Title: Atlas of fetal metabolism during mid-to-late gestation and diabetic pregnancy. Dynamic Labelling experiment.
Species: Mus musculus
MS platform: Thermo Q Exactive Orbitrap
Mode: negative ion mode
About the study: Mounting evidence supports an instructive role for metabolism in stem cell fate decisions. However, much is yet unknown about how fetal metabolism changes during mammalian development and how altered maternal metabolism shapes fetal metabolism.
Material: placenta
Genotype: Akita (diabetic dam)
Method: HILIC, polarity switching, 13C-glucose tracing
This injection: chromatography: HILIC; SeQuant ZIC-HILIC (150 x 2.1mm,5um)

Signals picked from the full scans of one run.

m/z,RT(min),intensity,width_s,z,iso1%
200.0562,22.92,1.6e4,82,-,-
185.0452,22.92,1.6e4,82,-,-
305.2142,22.98,1.7e5,10,-,-
148.9509,22.98,1.4e5,14,-,-
241.2160,22.98,1.3e5,20,-,-
291.1987,22.98,1.3e5,10,-,-
266.9279,22.98,1.2e5,64,-,-
156.9067,22.98,1.1e5,13,-,-
272.8821,22.98,9.7e4,13,-,-
94.9758,22.98,8.6e4,20,-,-
299.2578,22.98,8.3e4,13,-,-
202.9510,22.98,8.0e4,41,-,-
240.9484,22.98,7.5e4,64,-,-
100.0000,22.98,7.0e4,24,-,-
164.9627,22.98,6.6e4,30,-,-
297.2421,22.98,5.7e4,14,-,-
82.9731,22.98,5.7e4,58,-,-
162.9656,22.98,5.4e4,27,-,-
199.0055,22.98,5.0e4,23,-,-
162.9513,22.98,4.9e4,27,-,-
250.0354,22.98,4.5e4,31,-,-
124.9701,22.98,4.4e4,37,-,-
162.9643,22.98,3.6e4,30,-,-
351.8883,22.98,3.5e4,36,-,-
277.1829,22.98,3.4e4,20,-,-
331.8922,22.98,2.8e4,33,-,-
280.9411,22.98,2.5e4,57,-,-
417.8599,22.98,2.3e4,27,-,-
188.9464,22.98,2.2e4,34,-,-
269.9268,22.98,1.6e4,58,-,-
668.7617,22.98,1.6e4,27,-,-
109.0279,22.98,1.4e4,141,-,-
77.9681,23.03,2.0e5,14,-,-
292.1906,23.03,1.8e5,10,-,-
176.9402,23.03,1.7e5,14,-,-
221.1533,23.03,1.7e5,17,-,-
156.9532,23.03,1.6e5,14,-,-
78.9654,23.03,1.4e5,14,-,-
94.9822,23.03,1.4e5,10,-,-
109.9404,23.03,1.2e5,20,-,-
